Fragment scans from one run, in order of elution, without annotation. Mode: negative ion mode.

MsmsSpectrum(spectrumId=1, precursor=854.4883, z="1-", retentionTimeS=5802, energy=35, peakList=[(301.0234, 392), (478.2932, 1526), (524.1055, 1368), (525.3552, 732), (542.7316, 371), (554.3335, 371), (727.0570, 410), (758.6489, 344), (759.6086, 1733), (808.4628, 4861), (809.5096, 10000), (827.1631, 443), (837.4337, 586)])

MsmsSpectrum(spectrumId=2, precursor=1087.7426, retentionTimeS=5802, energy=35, peakList=[(460.4303, 3037), (469.1434, 1630), (495.6647, 1892), (565.2711, 414), (576.7758, 1137), (712.6837, 1562), (713.8055, 563), (740.3109, 482), (756.3351, 4932), (758.5320, 446), (759.8160, 924), (783.2449, 1404), (803.3687, 423), (837.8920, 2430), (1040.5625, 4307), (1041.6772, 10000), (1044.2188, 481), (1071.4663, 958)])

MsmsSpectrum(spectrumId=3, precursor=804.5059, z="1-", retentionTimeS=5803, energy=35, peakList=[(505.2204, 304), (554.2443, 326), (679.1749, 439), (714.3586, 464), (759.7099, 2239), (760.6003, 10000), (778.0509, 305), (787.5867, 520), (788.5005, 1240)])

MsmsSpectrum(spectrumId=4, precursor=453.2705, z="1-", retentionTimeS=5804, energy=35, peakList=[(407.6892, 1162), (408.4569, 10000), (436.2801, 412)])

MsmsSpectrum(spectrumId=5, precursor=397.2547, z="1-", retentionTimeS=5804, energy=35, peakList=[(280.0767, 490), (306.9554, 1603), (313.3009, 398), (326.4056, 723), (329.3324, 400), (337.2375, 847), (338.1731, 616), (339.7893, 569), (343.3582, 5723), (353.2594, 4399), (355.1931, 760), (359.2071, 387), (360.8188, 444), (364.0461, 2015), (377.4638, 2357), (379.2939, 10000), (380.1968, 380), (390.0690, 373)])

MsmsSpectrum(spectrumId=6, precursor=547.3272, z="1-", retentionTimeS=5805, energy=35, peakList=[(175.0575, 580), (441.4717, 381), (455.4355, 6841), (473.4734, 10000), (501.4914, 379), (503.2817, 331), (529.4471, 609)])

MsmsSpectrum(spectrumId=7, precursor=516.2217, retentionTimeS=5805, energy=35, peakList=[(278.2043, 1008), (281.0767, 1188), (328.2752, 549), (371.2707, 1047), (431.2990, 1438), (440.3038, 753), (444.2128, 1008), (447.7160, 1183), (468.4008, 665), (470.1981, 10000), (472.5051, 1616), (473.1486, 773), (474.0395, 753), (489.2134, 626), (494.4388, 580), (497.5702, 3308), (498.2796, 689), (501.5974, 3669)])

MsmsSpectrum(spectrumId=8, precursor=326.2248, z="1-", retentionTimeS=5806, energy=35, peakList=[(134.9865, 10000), (174.0852, 2786), (175.0288, 1373), (183.0890, 1411), (184.1288, 751), (185.1425, 341), (242.2107, 2910), (257.2527, 2844), (258.2306, 529), (308.2818, 368)])

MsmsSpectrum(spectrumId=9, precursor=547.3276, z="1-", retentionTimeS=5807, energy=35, peakList=[(387.4448, 1556), (455.4600, 6421), (473.4034, 10000)])

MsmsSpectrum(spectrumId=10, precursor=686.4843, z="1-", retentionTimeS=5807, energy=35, peakList=[(255.2249, 2695), (256.2790, 1019), (279.2457, 10000), (280.2763, 3894), (414.9843, 354), (423.3336, 1714), (424.4437, 1170), (431.4717, 524), (447.3230, 353), (448.7468, 336), (602.3250, 326), (625.4378, 639), (633.8758, 310), (667.8139, 430), (668.5583, 1182), (671.4106, 527)])

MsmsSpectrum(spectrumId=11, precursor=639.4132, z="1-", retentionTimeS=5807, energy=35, peakList=[(384.9318, 7441), (387.4700, 2922), (389.4020, 2791), (407.3618, 8535), (420.3798, 1404), (425.3774, 1361), (445.3895, 1827), (469.5511, 1923), (473.5142, 3772), (531.0899, 5073), (543.5324, 1479), (577.5239, 4158), (591.2278, 2211), (593.4125, 5854), (595.3722, 10000), (601.8943, 1799), (607.3044, 1331), (621.5703, 5552)])

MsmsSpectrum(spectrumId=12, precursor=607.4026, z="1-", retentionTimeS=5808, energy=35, peakList=[(269.8386, 1982), (343.2342, 1265), (386.4164, 2622), (389.4717, 1191), (399.3212, 1224), (426.0101, 1416), (475.4542, 1444), (489.3484, 2224), (495.5688, 1240), (509.5338, 3167), (523.1790, 1516), (533.3224, 1628), (543.8165, 2257), (549.7195, 1177), (561.8445, 1526), (563.3868, 4744), (565.4025, 1432), (589.4825, 10000)])

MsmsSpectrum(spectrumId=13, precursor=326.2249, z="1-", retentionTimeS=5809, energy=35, peakList=[(134.9866, 10000), (174.0756, 2300), (175.1231, 1077), (183.0848, 2040), (184.0064, 637), (184.9578, 455), (189.0004, 2079), (198.1426, 452), (242.1365, 1757), (257.2284, 2537), (258.1567, 559), (307.3155, 482), (308.3463, 349)])

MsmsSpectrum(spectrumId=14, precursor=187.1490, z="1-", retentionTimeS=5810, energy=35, peakList=[(93.0066, 1017), (101.0744, 1026), (102.0192, 1677), (110.9653, 949), (114.9718, 1626), (125.0307, 571), (129.0121, 343), (142.9999, 10000), (144.9015, 549), (156.8905, 360), (158.9913, 786), (169.0080, 5479), (170.9087, 882)])

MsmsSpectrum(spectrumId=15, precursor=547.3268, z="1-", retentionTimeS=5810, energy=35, peakList=[(387.3769, 1497), (455.3683, 5347), (473.4260, 10000), (503.3868, 333), (529.1750, 632)])

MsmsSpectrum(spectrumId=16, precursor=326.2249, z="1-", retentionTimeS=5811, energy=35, peakList=[(106.9613, 345), (135.0484, 10000), (174.0278, 3289), (175.1286, 1143), (183.0397, 2445), (184.0603, 988), (189.1407, 2881), (202.1597, 401), (242.1999, 2937), (257.1216, 3030), (258.2596, 585), (307.2480, 631), (308.2867, 399)])

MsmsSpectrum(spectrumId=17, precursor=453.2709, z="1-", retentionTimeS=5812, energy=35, peakList=[(407.3673, 10000), (435.3195, 407)])

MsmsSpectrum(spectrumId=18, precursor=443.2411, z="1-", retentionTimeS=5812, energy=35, peakList=[(229.0481, 1379), (293.1480, 1715), (301.2745, 2050), (327.3169, 894), (329.0866, 1666), (337.3989, 803), (339.3377, 806), (348.0984, 764), (353.2797, 4182), (359.2574, 806), (371.3217, 1046), (387.4549, 10000), (389.3356, 3318), (397.0152, 2856), (398.7105, 2581), (407.0811, 4727), (415.8839, 1323), (425.4027, 6123)])

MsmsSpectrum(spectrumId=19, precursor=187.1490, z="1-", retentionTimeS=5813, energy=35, peakList=[(87.9552, 751), (89.0794, 1292), (90.9705, 1278), (92.9153, 995), (101.0917, 8198), (101.9594, 3438), (114.8724, 4221), (117.1159, 4250), (125.0486, 3750), (128.8330, 1024), (131.0791, 1348), (134.0063, 568), (141.0152, 2393), (142.9576, 10000), (145.1109, 828), (157.1252, 530), (169.0770, 4980), (171.1452, 1460)])

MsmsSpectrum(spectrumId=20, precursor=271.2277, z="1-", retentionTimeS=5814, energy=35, peakList=[(187.1479, 4197), (213.1391, 393), (225.1838, 10000), (227.1260, 2053), (229.0674, 492), (235.1434, 341), (253.1377, 5947), (255.1217, 400)])

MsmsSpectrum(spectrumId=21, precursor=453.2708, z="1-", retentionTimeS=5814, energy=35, peakList=[(407.3177, 10000), (435.2434, 398)])

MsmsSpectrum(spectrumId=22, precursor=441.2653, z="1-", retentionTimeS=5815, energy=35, peakList=[(243.0518, 701), (267.1087, 705), (277.2189, 908), (301.1993, 781), (303.3070, 743), (337.1589, 1553), (343.4228, 817), (380.6857, 893), (381.4394, 929), (387.3000, 10000), (388.2346, 1115), (397.2089, 3235), (399.4463, 5752), (407.3055, 5850), (413.0009, 677), (415.4984, 662), (424.7023, 2389), (425.5185, 4385)])

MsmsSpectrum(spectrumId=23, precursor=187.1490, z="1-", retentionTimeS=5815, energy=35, peakList=[(59.0634, 823), (82.8800, 405), (87.9486, 608), (89.0165, 458), (101.0451, 1956), (102.0037, 1633), (115.0306, 3574), (116.8668, 1191), (125.1207, 1096), (126.9695, 381), (131.1139, 953), (140.9760, 865), (142.9693, 10000), (147.1099, 418), (156.9086, 464), (159.9494, 777), (169.0612, 1558), (171.0862, 879)])

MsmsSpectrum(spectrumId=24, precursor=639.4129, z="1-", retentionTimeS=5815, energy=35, peakList=[(201.0136, 2401), (215.0723, 2374), (387.4781, 2583), (413.3076, 1919), (427.3374, 3123), (439.2285, 1583), (445.2970, 1536), (531.1555, 3369), (551.5339, 4373), (552.9296, 1505), (555.4726, 1670), (561.5964, 2098), (564.8893, 1765), (593.7447, 2153), (595.1821, 3916), (620.4858, 1370), (621.2322, 10000), (622.1887, 2185)])

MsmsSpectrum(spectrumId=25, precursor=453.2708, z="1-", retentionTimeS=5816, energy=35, peakList=[(407.3711, 10000), (435.0677, 616)])

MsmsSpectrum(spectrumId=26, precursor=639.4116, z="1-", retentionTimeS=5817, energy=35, peakList=[(338.9599, 2412), (413.4478, 2678), (425.4561, 2988), (431.3918, 3643), (509.6794, 2698), (523.9676, 2986), (531.0735, 6362), (538.4223, 6909), (553.2150, 3354), (555.2590, 6807), (570.6855, 2542), (571.3632, 3147), (594.7574, 3005), (595.4181, 3208), (603.4725, 5762), (620.6988, 7368), (621.6861, 10000), (622.3922, 4421)])

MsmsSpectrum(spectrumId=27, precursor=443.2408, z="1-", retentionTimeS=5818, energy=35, peakList=[(193.2015, 314), (241.1814, 492), (293.1457, 862), (311.3171, 316), (313.8687, 807), (335.1656, 369), (353.2457, 988), (355.3239, 860), (387.4290, 10000), (389.3390, 1035), (397.0695, 506), (399.3943, 1823), (404.9830, 340), (407.4960, 2512), (413.7074, 609), (424.2557, 1096), (425.3484, 2769)])

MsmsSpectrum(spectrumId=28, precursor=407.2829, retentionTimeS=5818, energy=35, peakList=[(343.3658, 427), (389.3547, 10000)])

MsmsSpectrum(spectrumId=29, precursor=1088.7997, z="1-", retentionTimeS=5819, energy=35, peakList=[(381.3381, 3232), (490.3260, 5078), (491.3892, 1896), (599.5215, 2881), (712.7880, 6846), (713.7105, 3728), (740.5776, 2798), (741.7824, 8438), (758.5291, 10000), (789.7086, 2112), (871.9324, 2646), (889.3586, 3677), (893.5522, 2106), (1040.0603, 1892), (1042.6796, 2389), (1043.4049, 7729), (1044.0435, 7720), (1071.4343, 4368)])

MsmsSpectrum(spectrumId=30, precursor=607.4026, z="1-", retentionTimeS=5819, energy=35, peakList=[(270.0414, 1027), (353.2267, 1322), (403.3069, 1100), (417.4961, 1199), (446.2963, 2089), (477.6910, 1140), (515.4864, 1114), (535.3536, 1083), (551.5422, 2590), (563.5538, 1306), (565.2084, 4429), (569.4467, 1283), (571.2199, 2026), (575.4722, 4558), (576.4814, 1404), (589.2142, 10000), (589.9529, 1168), (592.2060, 2756)])

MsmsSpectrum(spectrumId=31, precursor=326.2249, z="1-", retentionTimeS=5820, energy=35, peakList=[(135.0400, 10000), (136.0447, 5459), (174.0293, 3147), (175.0897, 2815), (184.1448, 1049), (184.9975, 1721), (188.9961, 2406), (190.0742, 1770), (199.8854, 1495), (242.1982, 1482), (243.1874, 3379), (258.2139, 2107), (259.2355, 1467), (265.1654, 1714), (283.3351, 2393), (308.3593, 811), (309.3409, 6870), (311.2711, 1079)])

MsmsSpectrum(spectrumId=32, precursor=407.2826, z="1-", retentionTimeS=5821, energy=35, peakList=[(389.3413, 10000)])

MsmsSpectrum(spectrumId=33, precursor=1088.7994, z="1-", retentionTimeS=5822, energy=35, peakList=[(640.6389, 571), (679.6874, 751), (685.4108, 959), (698.7591, 1346), (712.9449, 2032), (758.4266, 3904), (759.7240, 4355), (777.1350, 1816), (789.0557, 1376), (789.7687, 1147), (836.6493, 679), (915.2031, 2491), (1029.0680, 606), (1043.2595, 7593), (1043.9596, 10000), (1045.5593, 820), (1071.8055, 527), (1078.2229, 1014)])

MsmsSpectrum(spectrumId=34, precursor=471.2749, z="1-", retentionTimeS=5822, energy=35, peakList=[(160.0380, 878), (175.0428, 2861), (426.2914, 1841), (427.3451, 2754), (439.3679, 10000), (452.3010, 388), (453.3551, 606)])

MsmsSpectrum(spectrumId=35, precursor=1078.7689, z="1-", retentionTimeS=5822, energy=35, peakList=[(748.5255, 1935), (749.7277, 5767), (750.5983, 10000), (768.8040, 409), (1033.2676, 322), (1035.4146, 412), (1048.5822, 330)])

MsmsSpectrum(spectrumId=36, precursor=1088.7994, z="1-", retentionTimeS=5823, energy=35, peakList=[(479.3290, 1026), (493.2922, 618), (531.3127, 510), (713.6447, 2341), (714.8334, 1147), (742.4567, 2175), (759.1268, 968), (759.8042, 2003), (760.5764, 1222), (762.3463, 387), (790.5852, 2072), (1028.6617, 1281), (1043.8761, 3672), (1044.6237, 10000), (1047.0245, 426), (1060.9254, 768), (1077.0400, 861), (1084.9531, 1122)])

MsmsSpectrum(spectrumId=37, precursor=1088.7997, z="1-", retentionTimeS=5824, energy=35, peakList=[(451.3843, 442), (488.3361, 938), (712.7260, 571), (713.4742, 1220), (741.5353, 1979), (759.1774, 3213), (759.9090, 503), (788.4112, 491), (789.3970, 446), (791.0113, 378), (1034.4603, 1160), (1043.4044, 10000), (1044.0372, 4421), (1045.7452, 513), (1071.8665, 601)])

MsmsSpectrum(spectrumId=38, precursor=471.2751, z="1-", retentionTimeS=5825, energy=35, peakList=[(160.0363, 1276), (174.9546, 3640), (371.4068, 1709), (426.2906, 1942), (427.3849, 2372), (439.3349, 10000), (440.1395, 412), (453.3866, 578)])

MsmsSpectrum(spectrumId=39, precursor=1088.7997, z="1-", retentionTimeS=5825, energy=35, peakList=[(496.2528, 765), (501.1903, 471), (536.3110, 514), (580.2611, 989), (712.9610, 930), (742.6528, 832), (758.6857, 1339), (760.5483, 3796), (789.2539, 553), (790.4094, 757), (792.3411, 720), (928.5201, 1350), (958.7866, 424), (1018.1855, 4133), (1043.8386, 746), (1044.8898, 10000), (1071.7854, 543), (1072.7832, 2281)])

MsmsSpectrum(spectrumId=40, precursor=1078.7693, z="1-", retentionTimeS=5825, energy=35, peakList=[(494.5569, 322), (735.0898, 404), (748.7414, 891), (749.6259, 1625), (750.4799, 10000), (761.0419, 367), (768.6224, 354)])

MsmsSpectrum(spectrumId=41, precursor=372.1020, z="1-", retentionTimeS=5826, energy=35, peakList=[(112.9143, 10000), (113.9471, 824), (217.8342, 328), (311.3277, 507), (327.3473, 743), (328.3847, 333), (329.1534, 417), (353.3135, 2957), (354.2921, 1168), (355.1988, 1792), (356.3453, 711), (357.8295, 305)])

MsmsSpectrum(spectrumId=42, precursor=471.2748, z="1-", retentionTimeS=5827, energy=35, peakList=[(160.0079, 861), (174.9450, 2571), (371.4568, 1646), (426.4435, 1182), (427.4033, 1422), (439.3629, 10000), (440.3205, 327), (453.4246, 335)])

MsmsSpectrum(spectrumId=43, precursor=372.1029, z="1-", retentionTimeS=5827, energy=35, peakList=[(112.9085, 10000), (113.8644, 679), (328.1590, 638), (353.3958, 2610), (354.2514, 752), (355.3685, 1260), (356.3601, 658)])

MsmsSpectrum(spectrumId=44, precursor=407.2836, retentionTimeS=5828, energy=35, peakList=[(389.3618, 10000)])

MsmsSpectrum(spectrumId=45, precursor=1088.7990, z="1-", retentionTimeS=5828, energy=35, peakList=[(490.5343, 1466), (712.7917, 319), (741.6785, 645), (746.5419, 561), (759.5752, 1586), (760.4824, 856), (789.7685, 383), (818.3397, 302), (856.4707, 343), (938.0640, 494), (961.6617, 625), (1044.5410, 10000)])

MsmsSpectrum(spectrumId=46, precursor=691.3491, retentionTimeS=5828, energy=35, peakList=[(279.0471, 2399), (313.1083, 1355), (317.3433, 2166), (351.4206, 1356), (413.1240, 1425), (463.3217, 1949), (479.4691, 2019), (560.7805, 1816), (583.1711, 2561), (601.7189, 1334), (611.7371, 2571), (619.7195, 1779), (631.5384, 1882), (647.7962, 4180), (654.4084, 10000), (655.5204, 6455), (656.8021, 1428), (673.3651, 6875)])

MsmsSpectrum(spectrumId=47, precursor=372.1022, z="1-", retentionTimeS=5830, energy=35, peakList=[(113.8709, 3894), (137.1760, 955), (188.9801, 916), (209.1266, 804), (216.8950, 854), (274.3089, 1316), (283.2439, 1417), (308.0720, 1320), (310.1557, 1351), (312.0218, 790), (317.3900, 1344), (327.3365, 4006), (328.1797, 5625), (329.1196, 898), (343.1527, 2512), (353.1671, 10000), (354.2178, 7759), (355.1443, 3164)])

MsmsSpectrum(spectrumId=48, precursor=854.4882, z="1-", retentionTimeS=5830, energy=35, peakList=[(478.2761, 1479), (479.1125, 831), (480.5737, 364), (524.1816, 1436), (524.8882, 470), (525.5833, 428), (554.5729, 689), (575.4610, 374), (713.7695, 330), (758.4877, 404), (759.5562, 718), (790.9954, 338), (808.4366, 10000), (809.4458, 8413), (810.7034, 464), (811.6639, 681), (825.6377, 356), (832.2982, 329)])

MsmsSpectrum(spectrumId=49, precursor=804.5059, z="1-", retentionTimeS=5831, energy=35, peakList=[(744.4732, 309), (759.6114, 4180), (760.6017, 10000), (788.6784, 1012)])

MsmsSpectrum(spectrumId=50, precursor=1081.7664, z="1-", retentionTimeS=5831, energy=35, peakList=[(495.3916, 302), (634.8845, 528), (748.9224, 972), (749.6263, 3186), (750.6577, 10000), (751.5792, 7954), (839.8057, 397), (1004.8943, 415), (1035.3835, 320), (1063.1252, 407)])

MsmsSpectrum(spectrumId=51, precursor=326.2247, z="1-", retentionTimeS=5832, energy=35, peakList=[(134.9591, 10000), (147.0340, 515), (174.1649, 2661), (175.0753, 1365), (182.9195, 1702), (184.0391, 1837), (185.0702, 396), (189.0711, 1311), (257.2083, 2117), (281.9851, 367), (298.3220, 405), (308.2681, 779)])

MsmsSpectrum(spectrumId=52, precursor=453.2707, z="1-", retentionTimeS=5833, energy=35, peakList=[(408.2704, 10000)])

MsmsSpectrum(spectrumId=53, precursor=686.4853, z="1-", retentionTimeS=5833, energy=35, peakList=[(255.2549, 10000), (256.3135, 3284), (324.2371, 712), (339.3590, 1119), (447.2902, 984), (473.3260, 776), (495.0710, 676), (574.8553, 726), (581.1641, 945), (583.0886, 855), (602.4993, 1194), (626.4622, 764), (640.2548, 1322), (668.2236, 6523), (668.9223, 1753), (669.5347, 1890), (670.4579, 878), (671.2625, 1460)])

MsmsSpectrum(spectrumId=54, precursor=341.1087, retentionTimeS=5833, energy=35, peakList=[(113.0369, 740), (118.9352, 2053), (143.0405, 1497), (160.9810, 1833), (179.0391, 8716), (183.0036, 1562), (184.1580, 979), (185.0939, 969), (199.0143, 947), (204.1470, 714), (285.3025, 1914), (295.2488, 922), (296.2108, 1041), (297.2398, 4873), (322.3491, 5903), (323.3742, 10000), (324.2903, 775), (325.2828, 3135)])

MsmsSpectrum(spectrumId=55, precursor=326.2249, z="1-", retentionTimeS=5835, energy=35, peakList=[(135.0911, 10000), (147.1363, 507), (174.0753, 2502), (174.9725, 715), (182.9887, 1752), (184.0147, 1699), (185.0340, 923), (189.1200, 2244), (196.8185, 644), (200.0692, 446), (239.1220, 534), (242.1933, 2979), (257.1741, 3389), (258.2086, 443), (298.2257, 407), (307.3659, 961), (308.3417, 1411), (310.3773, 451)])

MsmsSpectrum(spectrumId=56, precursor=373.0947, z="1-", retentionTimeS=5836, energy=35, peakList=[(112.8724, 4285), (163.0882, 322), (192.1167, 348), (228.1530, 570), (273.2968, 600), (277.1352, 957), (287.0979, 382), (300.0947, 427), (327.2118, 741), (329.3661, 1285), (355.2797, 10000), (356.2087, 1604), (357.0585, 1190)])

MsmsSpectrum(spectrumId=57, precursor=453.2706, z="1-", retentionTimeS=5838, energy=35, peakList=[(407.3486, 10000), (435.1530, 489)])

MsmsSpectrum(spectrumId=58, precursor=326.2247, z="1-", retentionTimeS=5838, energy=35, peakList=[(135.0327, 10000), (174.1503, 2847), (175.0679, 912), (182.9789, 1508), (183.9969, 1279), (185.1293, 1282), (189.1812, 1449), (198.0883, 327), (202.1529, 492), (242.1881, 2776), (257.1270, 1611), (258.1317, 604), (261.2224, 307), (282.3065, 539), (284.2614, 316)])

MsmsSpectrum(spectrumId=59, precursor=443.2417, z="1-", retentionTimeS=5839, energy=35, peakList=[(185.0842, 421), (263.2992, 422), (277.2000, 414), (283.2127, 848), (293.0639, 1313), (300.9640, 728), (343.9943, 591), (353.1810, 1567), (359.1830, 851), (383.2509, 600), (385.6572, 443), (387.3771, 10000), (389.3741, 1780), (397.2302, 1656), (405.8284, 751), (407.3405, 1996), (415.4441, 559), (425.2997, 5391)])

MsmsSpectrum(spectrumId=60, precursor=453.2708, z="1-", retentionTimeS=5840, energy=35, peakList=[(407.3443, 10000), (435.0313, 428)])

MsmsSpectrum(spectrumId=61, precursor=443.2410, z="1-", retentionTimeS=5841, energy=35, peakList=[(207.0070, 1175), (237.0038, 2216), (253.2000, 2264), (285.1158, 1166), (293.0670, 1610), (297.2153, 1107), (324.1495, 1331), (353.3007, 2815), (355.4411, 2615), (371.4442, 3481), (387.3250, 10000), (389.4098, 3691), (397.1347, 4875), (399.3183, 2698), (407.1695, 4927), (424.2559, 3398), (425.2260, 3491), (439.3578, 1021)])

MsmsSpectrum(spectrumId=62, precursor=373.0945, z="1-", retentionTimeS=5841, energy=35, peakList=[(112.8602, 3633), (114.9151, 10000), (138.0172, 320), (216.9363, 529), (265.0469, 304), (270.1743, 315), (286.7203, 438), (289.1965, 374), (327.1371, 1160), (329.1154, 1542), (337.2519, 511), (341.3771, 369), (343.1245, 828), (345.3625, 693), (354.3522, 1989), (355.3324, 7329), (357.3212, 804)])

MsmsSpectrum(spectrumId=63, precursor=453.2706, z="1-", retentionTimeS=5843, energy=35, peakList=[(407.3384, 10000), (435.2415, 481)])

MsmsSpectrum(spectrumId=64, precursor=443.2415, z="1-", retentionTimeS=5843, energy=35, peakList=[(220.7766, 731), (293.1653, 1061), (324.3378, 538), (339.2649, 1138), (353.2724, 1333), (357.3730, 505), (381.4324, 646), (387.4497, 10000), (388.3998, 2554), (397.3371, 735), (399.2213, 2771), (407.3626, 2756), (410.7849, 580), (425.4366, 2786), (426.4966, 1021), (427.3673, 859), (436.5111, 626), (439.2198, 1050)])

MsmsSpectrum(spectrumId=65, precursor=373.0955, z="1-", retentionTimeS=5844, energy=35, peakList=[(112.8448, 5376), (113.8524, 1437), (138.8703, 328), (171.8556, 400), (216.9272, 430), (218.8623, 579), (220.0437, 547), (251.2370, 305), (275.2867, 397), (287.6874, 398), (309.1759, 333), (315.1595, 374), (327.2256, 361), (329.2516, 747), (355.3637, 10000), (356.2471, 1387), (357.2903, 1020)])

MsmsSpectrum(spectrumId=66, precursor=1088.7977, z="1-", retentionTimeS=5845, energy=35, peakList=[(357.3318, 815), (461.2444, 623), (552.2839, 473), (712.4440, 1058), (740.5310, 424), (741.6697, 1951), (758.3143, 943), (759.2347, 2152), (759.8787, 792), (789.1981, 1075), (790.8173, 429), (835.8217, 997), (863.2499, 676), (919.5613, 1191), (1035.7959, 1135), (1042.8633, 10000), (1043.8176, 4414), (1073.1465, 530)])

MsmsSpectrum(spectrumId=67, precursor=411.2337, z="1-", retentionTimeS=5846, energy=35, peakList=[(215.1071, 699), (239.2495, 1084), (265.1420, 417), (277.2303, 466), (285.1044, 412), (309.0447, 483), (323.3029, 692), (339.3708, 10000), (349.2617, 1644), (352.9125, 1126), (357.2522, 3318), (367.0410, 3420), (389.0519, 568), (391.4250, 1747), (393.3423, 4753), (394.9957, 640), (395.7741, 594), (405.4845, 740)])

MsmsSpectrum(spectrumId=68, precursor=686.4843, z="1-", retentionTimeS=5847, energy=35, peakList=[(255.2918, 7915), (256.3043, 3909), (280.2781, 10000), (405.0718, 1061), (416.0266, 1562), (423.3937, 1837), (424.4563, 1245), (430.2540, 1166), (587.6749, 2351), (602.1565, 1471), (618.7586, 662), (623.4515, 903), (625.2911, 2749), (632.1749, 883), (662.1295, 576), (667.4839, 958), (668.4831, 3074), (671.1850, 1947)])

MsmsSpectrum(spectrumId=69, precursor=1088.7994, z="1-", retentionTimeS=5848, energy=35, peakList=[(337.4011, 795), (712.1918, 514), (712.9395, 4290), (713.9202, 1888), (730.4634, 750), (741.5674, 2888), (758.3931, 5078), (759.5773, 1125), (807.1548, 818), (813.5820, 1307), (835.6642, 1732), (855.4174, 919), (1042.5516, 6655), (1043.2605, 4473), (1043.8734, 10000), (1047.9290, 1536), (1069.3435, 439), (1083.3268, 627)])

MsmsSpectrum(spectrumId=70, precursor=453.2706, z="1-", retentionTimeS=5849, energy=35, peakList=[(408.2619, 10000), (436.1432, 579)])

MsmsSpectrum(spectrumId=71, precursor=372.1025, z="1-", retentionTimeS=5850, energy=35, peakList=[(112.8987, 10000), (113.9045, 930), (300.2840, 315), (311.1225, 314), (327.2625, 612), (328.3046, 701), (353.2406, 1299), (354.0180, 882), (355.4400, 436)])

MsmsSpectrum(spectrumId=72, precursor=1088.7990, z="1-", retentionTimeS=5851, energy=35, peakList=[(711.4066, 1382), (712.7223, 1677), (713.4392, 1556), (714.1188, 1329), (740.5066, 1801), (741.1645, 1863), (758.4971, 8428), (759.3326, 5483), (774.6184, 2168), (788.3280, 864), (789.3854, 1023), (790.7036, 1221), (852.3832, 942), (998.8862, 1726), (1042.4967, 10000), (1043.3152, 8364), (1044.0690, 5688), (1071.8273, 2334)])

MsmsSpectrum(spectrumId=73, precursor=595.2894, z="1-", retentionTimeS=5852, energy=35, peakList=[(223.0255, 1505), (240.9879, 3669), (279.2248, 3013), (315.2067, 10000), (457.1241, 1537), (463.3593, 1533), (504.7490, 1112), (531.2076, 2671), (549.0492, 2327), (550.5211, 1163), (551.3611, 786), (557.1722, 1821), (559.5565, 1514), (576.9374, 1417), (577.5703, 1969), (578.4611, 4490), (579.4529, 1049), (580.5671, 1290)])

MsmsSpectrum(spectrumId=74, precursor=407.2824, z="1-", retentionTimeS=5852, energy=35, peakList=[(389.3792, 10000)])

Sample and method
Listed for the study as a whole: Petroselinum crispum, blank sample
Instrument: LTQ-FT (Thermo Fisher Scientific)
Run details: organism: Petroselinum crispum; cultivar: Paramount; treatment: cultivation shelf grown, 15N labeled; tissue: root
Dataset: LC-MS analysis of parsley
